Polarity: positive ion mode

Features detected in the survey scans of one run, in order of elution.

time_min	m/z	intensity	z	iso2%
16.58	634.607	6.2e1	-	-
16.58	630.576	5.6e1	-	-
16.58	656.564	4.7e1	-	-
16.58	406.328	4.4e1	-	-
16.58	551.524	3.4e1	-	-
16.58	217.102	3.0e1	-	-
16.58	291.253	1.4e1	-	-
16.58	105.955	1.3e1	-	-
16.59	592.558	7.1e1	-	-
16.59	622.605	6.6e1	-	-
16.59	660.624	6.4e1	-	-
16.59	644.585	4.5e1	-	-
16.59	665.648	4.2e1	-	-
16.59	612.513	3.6e1	-	-
16.59	669.597	2.6e1	-	-
16.59	575.391	1.7e1	-	-
16.60	620.588	7.2e1	-	-
16.60	664.653	5.3e1	-	-
16.60	595.573	5.0e1	-	-
16.60	649.632	4.9e1	-	-
16.60	658.610	4.6e1	-	-
16.60	602.558	4.2e1	-	-
16.60	599.514	2.6e1	-	-
16.60	617.439	2.6e1	-	-
16.60	103.958	2.5e1	-	-
16.61	604.564	6.2e1	-	-
16.61	590.547	5.7e1	-	-
16.61	615.541	4.3e1	-	-
16.61	684.615	3.3e1	-	-
16.62	594.575	7.2e1	-	-
16.62	676.644	4.7e1	-	-
16.62	588.538	3.9e1	-	-
16.62	548.494	3.6e1	-	-
16.62	551.518	3.5e1	-	-
16.62	613.522	3.5e1	-	-
16.62	542.563	2.5e1	-	-
16.62	556.439	1.5e1	-	-
16.62	552.539	5.5e1	-	-
16.62	616.555	4.5e1	-	-
16.62	567.538	3.3e1	-	-
16.62	720.691	2.9e1	-	-
16.62	452.390	1.8e1	-	-
16.62	506.466	1.7e1	-	-
16.63	338.337	6.4e1	-	-
16.63	636.619	5.9e1	-	-
16.63	650.631	5.7e1	-	-
16.63	604.556	5.5e1	-	-
16.63	554.536	5.2e1	-	-
16.63	649.618	4.2e1	-	-
16.63	424.368	2.3e1	-	-
16.64	596.583	6.5e1	-	-
16.64	538.511	5.8e1	-	-
16.64	564.531	5.7e1	-	-
16.64	568.567	5.5e1	1	-
16.64	579.545	4.7e1	-	-
16.64	642.569	3.6e1	-	-
16.64	380.328	2.4e1	-	-
16.64	112.084	2.2e1	-	-
16.65	566.547	6.1e1	-	-
16.65	552.522	5.8e1	-	-
16.65	623.607	4.0e1	-	-
16.65	655.569	3.8e1	-	-
16.65	643.577	3.5e1	-	-
16.65	716.657	3.0e1	-	-
16.65	468.417	2.9e1	-	-
16.65	738.673	2.4e1	-	-
16.65	679.674	2.4e1	-	-
16.66	634.615	5.6e1	-	-
16.66	637.619	5.0e1	-	-
16.66	540.536	4.6e1	-	-
16.66	688.640	4.5e1	-	-
16.66	647.614	3.7e1	-	-
16.66	563.516	3.7e1	-	-
16.66	549.495	3.3e1	-	-
16.66	667.630	3.2e1	-	-
16.66	699.613	2.7e1	-	-
16.66	480.427	2.3e1	-	-
16.67	630.566	4.5e1	-	-
16.67	313.230	3.1e1	-	-
16.67	657.580	3.0e1	-	-
16.67	685.592	2.8e1	-	-
16.67	615.526	2.7e1	-	-
16.67	740.662	2.7e1	-	-
16.67	684.643	2.4e1	-	-
16.68	593.561	5.2e1	-	-
16.68	524.497	4.1e1	-	-
16.68	671.603	3.6e1	-	-
16.68	357.254	3.6e1	-	-
16.68	102.126	3.3e1	-	-
16.68	534.478	3.2e1	-	-
16.68	619.422	2.2e1	-	-
16.68	557.462	1.8e1	-	-
16.68	606.573	7.3e1	-	-
16.68	690.644	4.2e1	-	-
16.68	586.502	3.4e1	-	-
16.70	415.272	5.7e1	-	-
16.70	536.507	3.7e1	-	-
16.70	553.522	3.2e1	-	-
16.70	714.644	2.7e1	-	-
16.71	167.033	6.9e1	-	-
16.71	550.514	5.1e1	-	-
16.71	537.503	2.6e1	-	-
16.71	665.430	1.5e1	-	-
16.72	632.594	6.5e1	-	-
16.72	566.558	5.1e1	-	-
16.72	651.633	4.6e1	-	-
16.72	619.571	4.3e1	-	-
16.72	629.554	3.6e1	-	-
16.72	677.654	3.3e1	-	-
16.73	564.531	5.3e1	-	-
16.73	707.636	2.1e1	-	-
16.73	701.627	2.0e1	-	-
16.73	664.651	5.7e1	-	-
16.73	590.552	5.1e1	-	-
16.73	429.250	4.3e1	-	-
16.73	678.660	4.2e1	-	-
16.73	597.593	3.2e1	-	-
16.73	534.484	3.0e1	-	-
16.73	681.622	2.9e1	-	-
16.73	528.410	2.1e1	-	-
16.73	528.539	1.7e1	-	-
16.74	371.306	6.8e1	-	-
16.74	604.572	5.6e1	-	-
16.74	589.523	3.7e1	-	-
16.74	603.535	3.4e1	-	-
16.75	610.174	5.9e1	-	-
16.75	617.559	4.9e1	-	-
16.75	607.572	4.9e1	-	-
16.75	649.617	4.5e1	-	-
16.75	508.482	2.9e1	-	-
16.75	671.607	2.8e1	-	-
16.75	687.633	2.3e1	-	-
16.75	217.102	2.0e1	-	-
16.75	611.468	1.4e1	-	-
16.76	538.523	4.9e1	-	-
16.76	676.654	4.7e1	-	-
16.76	560.514	3.3e1	-	-
16.76	429.319	2.7e1	-	-
16.76	670.590	2.6e1	-	-
16.76	746.706	2.3e1	-	-
16.76	746.522	1.5e1	-	-
16.77	646.598	5.6e1	-	-
16.77	568.555	5.1e1	-	-
16.77	574.515	4.2e1	-	-
16.77	548.510	3.8e1	-	-
16.77	718.693	3.0e1	-	-
16.77	529.432	2.5e1	-	-
16.77	533.351	2.1e1	-	-
16.77	483.436	1.7e1	-	-
16.78	609.586	5.7e1	-	-
16.78	635.600	5.0e1	-	-
16.78	674.626	4.6e1	-	-
16.78	616.561	4.3e1	-	-
16.78	628.555	3.7e1	-	-
16.78	612.176	3.4e1	-	-
16.79	406.320	4.3e1	-	-
16.79	750.521	2.8e1	-	-
16.79	509.467	2.7e1	-	-
16.79	598.499	2.4e1	-	-
16.79	663.439	2.0e1	-	-
16.79	506.461	1.9e1	-	-
16.79	479.416	1.4e1	-	-
16.79	679.436	1.3e1	-	-
16.79	622.610	6.4e1	-	-
16.79	660.615	5.2e1	-	-
16.79	690.674	4.3e1	-	-
16.79	575.507	3.9e1	-	-
16.79	565.522	3.8e1	-	-
16.79	573.481	3.6e1	-	-
16.79	313.233	3.1e1	-	-
16.79	512.498	3.1e1	-	-
16.79	523.480	2.5e1	-	-
16.79	103.955	2.2e1	-	-
16.79	533.466	2.1e1	-	-
16.79	261.137	2.0e1	-	-
16.80	618.569	6.0e1	-	-
16.80	552.530	5.8e1	-	-
16.80	630.587	5.1e1	-	-
16.80	146.980	4.4e1	-	-
16.80	595.570	4.3e1	-	-
16.80	577.530	4.1e1	-	-
16.80	670.602	3.3e1	-	-
16.80	611.186	2.8e1	-	-
16.80	443.314	2.1e1	-	-
16.80	575.378	1.4e1	-	-
16.81	606.572	7.1e1	-	-
16.81	608.589	6.6e1	-	-
16.81	536.498	4.3e1	-	-
16.81	401.284	3.5e1	-	-
16.81	657.594	3.1e1	-	-
16.81	547.493	3.0e1	-	-
16.81	624.192	2.7e1	-	-
16.81	498.489	2.3e1	-	-
16.81	557.466	2.1e1	-	-
16.81	739.712	1.4e1	-	-
16.82	576.527	5.2e1	-	-
16.82	692.651	4.9e1	-	-
16.82	641.568	3.8e1	-	-
16.82	415.284	3.5e1	-	-
16.83	648.625	7.1e1	-	-
